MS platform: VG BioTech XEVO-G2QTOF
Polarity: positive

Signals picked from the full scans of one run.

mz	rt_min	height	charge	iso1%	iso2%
140.071	2.32	1.7e2	-	-	-
181.071	2.32	1.5e2	-	-	-
156.101	2.33	1.9e2	-	-	-
111.008	2.33	1.6e2	-	-	-
169.977	2.33	3.8e2	-	-	-
210.114	2.33	3.2e2	-	-	-
210.111	2.34	4.7e2	-	-	-
186.955	2.34	2.8e2	-	-	-
168.062	2.34	2.8e2	-	-	-
149.932	2.34	1.3e2	-	-	-
188.039	2.35	2.1e2	-	-	-
130.045	2.35	1.3e2	-	-	-
287.126	2.35	1.7e2	-	-	-
358.085	2.35	1.4e2	-	-	-
202.950	2.36	4.0e2	-	-	-
139.001	2.36	3.0e2	-	-	-
110.019	2.36	2.9e2	-	-	-
227.103	2.37	3.9e2	-	-	-
382.188	2.37	2.5e2	-	-	-
308.094	2.37	2.3e2	-	-	-
157.133	2.37	1.9e2	-	-	-
341.076	2.37	1.5e2	-	-	-
589.258	2.37	1.4e2	-	-	-
171.995	2.37	2.9e2	-	-	-
484.198	2.37	2.7e2	-	-	-
321.144	2.37	2.5e2	-	-	-
619.239	2.37	2.0e2	-	-	-
384.108	2.37	1.8e2	-	-	-
278.607	2.37	1.7e2	-	-	-
322.150	2.38	1.2e2	-	-	-
179.068	2.38	2.3e2	-	-	-
242.979	2.38	1.6e2	-	-	-
355.114	2.38	1.5e2	-	-	-
99.080	2.38	1.3e2	-	-	-
385.118	2.39	3.7e2	-	-	-
182.079	2.39	2.5e2	-	-	-
158.118	2.39	1.8e2	-	-	-
175.060	2.39	3.9e2	-	-	-
331.079	2.39	2.3e2	-	-	-
157.018	2.39	1.9e2	-	-	-
153.054	2.39	4.2e2	-	-	-
169.051	2.39	4.0e2	-	-	-
158.077	2.39	4.0e2	-	-	-
171.067	2.39	2.7e2	-	-	-
619.253	2.39	2.3e2	-	-	-
156.967	2.39	1.7e2	-	-	-
153.092	2.39	1.2e2	-	-	-
139.037	2.42	3.9e2	-	-	-
184.982	2.42	1.8e2	-	-	-
372.106	2.42	1.7e2	-	-	-
355.148	2.43	1.4e2	-	-	-
157.050	2.44	3.7e2	-	-	-
411.073	2.44	3.4e2	-	-	-
111.043	2.44	1.8e2	-	-	-
139.041	2.45	3.9e2	-	-	-
155.034	2.45	3.5e2	-	-	-
175.056	2.45	3.0e2	-	-	-
147.044	2.45	2.6e2	-	-	-
467.049	2.45	2.4e2	-	-	-
129.055	2.45	2.0e2	-	-	-
307.081	2.45	2.0e2	-	-	-
258.071	2.45	1.3e2	-	-	-
370.003	2.45	1.2e2	-	-	-
157.047	2.46	3.4e2	-	-	-
265.117	2.46	3.0e2	-	-	-
129.052	2.46	2.9e2	-	-	-
203.139	2.46	2.7e2	-	-	-
547.144	2.46	2.6e2	-	-	-
181.056	2.46	1.8e2	-	-	-
199.988	2.46	1.7e2	-	-	-
151.035	2.47	3.6e2	-	-	-
365.124	2.47	2.0e2	-	-	-
426.024	2.47	1.7e2	-	-	-
147.064	2.47	1.6e2	-	-	-
337.090	2.48	4.1e2	-	-	-
181.050	2.48	3.6e2	-	-	-
158.003	2.48	3.5e2	-	-	-
327.106	2.48	1.9e2	-	-	-
167.073	2.48	1.7e2	-	-	-
370.086	2.48	1.6e2	-	-	-
120.078	2.48	1.4e2	-	-	-
337.084	2.48	2.2e2	-	-	-
369.082	2.48	1.3e2	-	-	-
155.030	2.48	1.2e2	-	-	-
154.989	2.49	2.2e2	-	-	-
89.506	2.49	1.8e2	-	-	-
709.200	2.49	1.8e2	-	-	-
148.055	2.49	1.6e2	-	-	-
129.015	2.50	2.5e2	-	-	-
181.047	2.50	2.0e2	-	-	-
353.090	2.50	1.6e2	-	-	-
129.023	2.50	1.5e2	-	-	-
153.128	2.50	1.4e2	-	-	-
202.954	2.50	2.6e2	-	-	-
166.084	2.51	2.6e2	-	-	-
113.963	2.51	2.3e2	-	-	-
681.209	2.51	1.5e2	-	-	-
139.005	2.51	1.9e2	-	-	-
236.144	2.52	4.2e2	-	-	-
182.985	2.52	2.8e2	-	-	-
166.089	2.52	1.9e2	-	-	-
954.340	2.52	1.7e2	-	-	-
147.028	2.53	1.7e2	-	-	-
355.090	2.53	1.3e2	-	-	-
127.076	2.53	1.3e2	-	-	-
128.950	2.54	4.2e2	-	-	-
129.018	2.54	4.0e2	-	-	-
120.082	2.54	1.8e2	-	-	-
111.020	2.57	3.4e2	-	-	-
180.104	2.57	2.1e2	-	-	-
193.048	2.57	1.8e2	-	-	-
113.967	2.57	1.3e2	-	-	-
155.070	2.57	1.3e2	-	-	-
281.098	2.57	4.0e2	-	-	-
213.072	2.57	2.7e2	-	-	-
110.018	2.57	2.4e2	-	-	-
646.237	2.57	1.5e2	-	-	-
822.298	2.57	1.5e2	-	-	-
138.999	2.57	1.4e2	-	-	-
158.002	2.58	3.5e2	-	-	-
984.345	2.58	1.6e2	-	-	-
143.042	2.58	1.3e2	-	-	-
517.152	2.59	2.1e2	-	-	-
242.980	2.59	1.4e2	-	-	-
169.978	2.59	2.9e2	-	-	-
605.239	2.59	2.3e2	-	-	-
154.992	2.59	1.8e2	-	-	-
454.182	2.60	1.4e2	-	-	-
163.075	2.60	1.3e2	-	-	-
168.065	2.60	4.7e2	-	-	-
177.055	2.60	4.0e2	-	-	-
341.140	2.60	2.7e2	1	19	-
130.006	2.60	2.6e2	-	-	-
322.152	2.60	1.8e2	-	-	-
170.081	2.60	1.7e2	-	-	-
115.075	2.60	1.4e2	-	-	-
186.956	2.61	3.5e2	-	-	-
329.142	2.61	2.2e2	-	-	-
605.224	2.61	1.8e2	-	-	-
792.289	2.61	2.4e2	-	-	-
146.117	2.62	3.3e2	-	-	-
179.034	2.62	2.7e2	-	-	-
207.064	2.62	2.3e2	-	-	-
139.002	2.62	2.2e2	-	-	-
985.359	2.62	1.8e2	-	-	-
202.955	2.62	2.9e2	-	-	-
171.993	2.62	2.2e2	-	-	-
158.115	2.62	1.8e2	-	-	-
112.016	2.62	1.6e2	-	-	-
258.136	2.62	1.5e2	-	-	-
646.246	2.62	1.5e2	-	-	-
474.111	2.63	2.0e2	-	-	-
229.153	2.63	1.9e2	-	-	-
295.071	2.63	1.6e2	-	-	-
345.126	2.63	1.4e2	-	-	-
519.161	2.63	2.5e2	-	-	-
193.073	2.63	2.4e2	-	-	-
169.973	2.63	2.1e2	-	-	-
484.197	2.63	2.7e2	-	-	-
193.064	2.63	1.6e2	-	-	-
501.147	2.63	1.3e2	-	-	-
404.225	2.64	1.6e2	-	-	-
127.078	2.64	1.4e2	-	-	-
99.080	2.64	1.3e2	-	-	-
182.085	2.65	1.4e2	-	-	-
242.986	2.65	1.4e2	-	-	-
1063.283	2.65	1.3e2	-	-	-
142.084	2.66	4.8e2	-	-	-
726.213	2.66	4.0e2	-	-	-
804.152	2.66	3.6e2	-	-	-
745.150	2.66	3.0e2	-	-	-
1417.420	2.66	2.8e2	-	-	-
1089.237	2.66	2.6e2	2	142	-
737.157	2.66	2.0e2	-	-	-
721.185	2.66	1.8e2	-	-	-
531.120	2.66	1.8e2	-	-	-
762.115	2.66	1.6e2	-	-	-
763.141	2.66	1.4e2	-	-	-
325.071	2.66	1.3e2	-	-	-
734.646	2.68	4.7e2	-	-	-
1418.397	2.68	4.3e2	-	-	-
723.170	2.68	3.5e2	-	-	-
1415.351	2.68	3.1e2	-	-	-
725.205	2.68	1.6e2	-	-	-
801.112	2.68	1.3e2	-	-	-
177.060	2.72	3.8e2	-	-	-
724.185	2.72	2.7e2	-	-	-
533.119	2.72	1.4e2	-	-	-
158.005	2.73	3.0e2	-	-	-
125.061	2.73	2.0e2	-	-	-
235.141	2.73	1.6e2	-	-	-
723.194	2.75	3.9e2	-	-	-
619.256	2.75	3.5e2	-	-	-
169.977	2.75	3.0e2	-	-	-
382.062	2.75	2.8e2	-	-	-
202.952	2.75	2.3e2	-	-	-
113.059	2.75	2.0e2	-	-	-
320.172	2.75	1.9e2	-	-	-
158.119	2.75	1.5e2	-	-	-
169.084	2.75	1.4e2	-	-	-
712.211	2.76	3.7e2	-	-	-
448.203	2.76	3.3e2	-	-	-
809.125	2.76	3.0e2	-	-	-
469.107	2.76	1.9e2	-	-	-
705.137	2.76	1.7e2	-	-	-
600.078	2.76	1.5e2	-	-	-
139.038	2.77	2.6e2	-	-	-
763.125	2.77	2.3e2	-	-	-
852.103	2.77	1.7e2	-	-	-
386.608	2.77	1.6e2	-	-	-
660.168	2.79	4.8e2	-	-	-
402.566	2.79	2.8e2	-	-	-
658.152	2.79	1.9e2	-	-	-
559.111	2.79	1.7e2	-	-	-
661.183	2.79	1.7e2	-	-	-
806.119	2.79	1.6e2	-	-	-
395.095	2.79	1.5e2	-	-	-
175.061	2.80	2.3e2	-	-	-
162.055	2.80	1.9e2	-	-	-
320.165	2.80	1.7e2	-	-	-
801.127	2.80	1.6e2	-	-	-
345.137	2.81	3.6e2	-	-	-
157.049	2.81	2.4e2	-	-	-
762.091	2.81	2.0e2	-	-	-
99.081	2.81	1.3e2	-	-	-
469.117	2.85	3.2e2	-	-	-
153.088	2.85	1.3e2	-	-	-
499.119	2.87	4.2e2	1	52	-
1089.248	2.87	3.1e2	-	-	-
659.159	2.87	3.0e2	-	-	-
747.141	2.87	3.0e2	-	-	-
344.119	2.87	2.8e2	-	-	-
735.151	2.87	2.5e2	-	-	-
489.131	2.87	1.7e2	-	-	-
344.103	2.87	1.6e2	-	-	-
344.114	2.89	4.7e2	-	-	-
735.657	2.89	4.7e2	-	-	-
723.168	2.89	4.0e2	-	-	-
513.106	2.89	3.3e2	-	-	-
689.171	2.89	2.9e2	-	-	-
660.184	2.89	2.6e2	-	-	-
339.056	2.89	2.4e2	-	-	-
763.117	2.89	2.4e2	-	-	-
531.105	2.89	2.4e2	-	-	-
500.141	2.89	2.1e2	-	-	-
402.581	2.91	3.5e2	-	-	-
465.121	2.91	3.5e2	-	-	-
721.162	2.91	2.9e2	1	61	-
712.183	2.91	1.4e2	-	-	-
724.162	2.91	1.4e2	-	-	-
313.075	2.91	1.4e2	-	-	-
485.097	2.91	1.3e2	-	-	-
177.053	2.93	4.1e2	-	-	-
774.203	2.93	4.0e2	-	-	-
723.179	2.93	3.9e2	-	-	-
141.955	2.93	1.9e2	-	-	-
322.146	2.93	1.3e2	-	-	-
349.128	2.95	3.7e2	-	-	-
169.086	2.95	2.3e2	-	-	-
723.214	2.95	2.2e2	-	-	-
127.073	2.95	1.8e2	-	-	-
207.105	2.95	1.7e2	-	-	-
748.174	2.95	1.6e2	-	-	-
154.988	2.95	1.4e2	-	-	-
139.038	2.98	3.4e2	-	-	-
273.074	2.98	3.3e2	-	-	-
205.124	2.98	3.0e2	-	-	-
165.090	2.98	2.7e2	-	-	-
449.036	2.98	2.3e2	-	-	-
111.043	2.98	2.1e2	-	-	-
153.054	2.98	1.5e2	-	-	-
279.091	2.98	1.4e2	-	-	-
193.073	2.98	1.4e2	-	-	-
186.953	2.99	1.4e2	-	-	-
595.254	3.00	3.8e2	-	-	-
182.984	3.00	2.7e2	-	-	-
186.959	3.00	1.8e2	-	-	-
648.214	3.00	1.8e2	-	-	-
360.112	3.00	1.4e2	-	-	-
130.159	3.02	3.9e2	-	-	-
110.019	3.02	3.3e2	-	-	-
158.002	3.02	3.0e2	-	-	-
579.192	3.02	1.6e2	-	-	-
318.155	3.03	2.8e2	-	-	-
295.106	3.03	1.9e2	-	-	-
161.059	3.03	1.8e2	-	-	-
153.123	3.03	1.8e2	-	-	-
177.059	3.03	1.4e2	-	-	-
515.110	3.04	4.6e2	-	-	-
443.227	3.04	4.0e2	-	-	-
727.208	3.04	1.8e2	-	-	-
144.081	3.04	1.3e2	-	-	-
523.724	3.05	2.6e2	-	-	-
191.143	3.07	2.5e2	-	-	-
1063.297	3.07	2.5e2	-	-	-
269.999	3.07	2.4e2	-	-	-
913.191	3.07	2.1e2	-	-	-
871.223	3.07	1.4e2	-	-	-
117.033	3.07	1.2e2	-	-	-
551.122	3.11	3.9e2	2	81	-
747.146	3.11	3.5e2	-	-	-
499.119	3.11	2.5e2	-	-	-
148.062	3.11	2.2e2	-	-	-
731.182	3.11	2.0e2	-	-	-
129.053	3.11	1.9e2	-	-	-
382.066	3.11	1.8e2	-	-	-
335.067	3.11	1.5e2	-	-	-
602.082	3.11	1.4e2	-	-	-
153.090	3.13	4.6e2	-	-	-
374.078	3.13	3.1e2	-	-	-
387.207	3.13	2.6e2	-	-	-
343.078	3.13	2.4e2	-	-	-
562.122	3.13	1.6e2	-	-	-
335.082	3.13	1.5e2	-	-	-
349.490	3.13	1.4e2	-	-	-
365.065	3.14	3.9e2	-	-	-
473.252	3.14	2.5e2	-	-	-
123.043	3.14	1.3e2	-	-	-
449.107	3.16	4.0e2	-	-	-
579.264	3.16	3.8e2	-	-	-
694.206	3.16	3.0e2	-	-	-
188.128	3.16	2.7e2	-	-	-
301.072	3.16	2.5e2	-	-	-
377.078	3.16	1.7e2	-	-	-
343.082	3.17	3.6e2	-	-	-
133.064	3.17	3.0e2	-	-	-
157.050	3.17	1.7e2	-	-	-
148.043	3.17	1.6e2	-	-	-
130.048	3.17	1.5e2	-	-	-
238.056	3.17	1.4e2	-	-	-
691.191	3.18	3.5e2	-	-	-
454.020	3.18	2.5e2	-	-	-
675.186	3.18	1.4e2	-	-	-
393.145	3.20	1.9e2	-	-	-
711.212	3.20	1.6e2	-	-	-
595.269	3.20	1.6e2	-	-	-
535.143	3.21	4.6e2	-	-	-
495.207	3.21	1.9e2	-	-	-
308.089	3.21	1.8e2	-	-	-
186.954	3.21	1.7e2	-	-	-
495.717	3.21	1.6e2	-	-	-
473.239	3.24	2.1e2	-	-	-
175.145	3.24	2.0e2	-	-	-
137.095	3.24	1.4e2	-	-	-
208.139	3.25	4.2e2	-	-	-
110.022	3.25	2.7e2	-	-	-
422.131	3.25	2.7e2	-	-	-
182.987	3.25	2.0e2	-	-	-
287.106	3.25	1.9e2	-	-	-
127.075	3.25	3.6e2	-	-	-
484.197	3.25	2.3e2	-	-	-
127.040	3.25	1.9e2	-	-	-
369.118	3.25	1.8e2	-	-	-
446.199	3.25	1.7e2	-	-	-
485.208	3.25	1.7e2	-	-	-
200.131	3.25	1.6e2	-	-	-
165.091	3.27	1.6e2	-	-	-
425.155	3.27	1.6e2	-	-	-
425.125	3.27	1.5e2	-	-	-
515.136	3.27	1.4e2	-	-	-
259.082	3.28	3.4e2	-	-	-
442.112	3.28	3.0e2	-	-	-
337.082	3.28	2.0e2	-	-	-
409.178	3.28	1.4e2	-	-	-
710.191	3.30	4.0e2	-	-	-
461.129	3.30	2.4e2	-	-	-
375.147	3.30	2.3e2	-	-	-
679.228	3.30	1.8e2	-	-	-
128.951	3.31	3.8e2	-	-	-
171.992	3.31	2.4e2	-	-	-
708.190	3.31	2.3e2	-	-	-
181.119	3.31	2.1e2	-	-	-
426.171	3.31	1.5e2	-	-	-
479.650	3.32	2.1e2	-	-	-
165.054	3.32	1.9e2	-	-	-
353.091	3.32	1.8e2	-	-	-
705.164	3.32	1.4e2	-	-	-
161.057	3.33	2.3e2	-	-	-
175.083	3.33	2.2e2	-	-	-
141.091	3.33	1.9e2	-	-	-
227.126	3.33	1.8e2	-	-	-
109.101	3.33	1.4e2	-	-	-
470.231	3.33	1.4e2	-	-	-
143.038	3.33	1.3e2	-	-	-
130.966	3.34	3.9e2	-	-	-
186.957	3.34	3.1e2	-	-	-
163.076	3.34	3.1e2	-	-	-
167.105	3.34	2.2e2	-	-	-
723.213	3.34	1.4e2	-	-	-
197.119	3.35	3.3e2	-	-	-
724.191	3.35	1.3e2	-	-	-
307.083	3.38	1.9e2	-	-	-
155.107	3.38	1.7e2	-	-	-
111.044	3.40	2.9e2	-	-	-
171.099	3.40	2.6e2	-	-	-
371.205	3.40	1.6e2	-	-	-
227.166	3.42	2.8e2	-	-	-
288.022	3.42	2.2e2	-	-	-
130.970	3.42	2.2e2	-	-	-
148.059	3.42	2.1e2	-	-	-
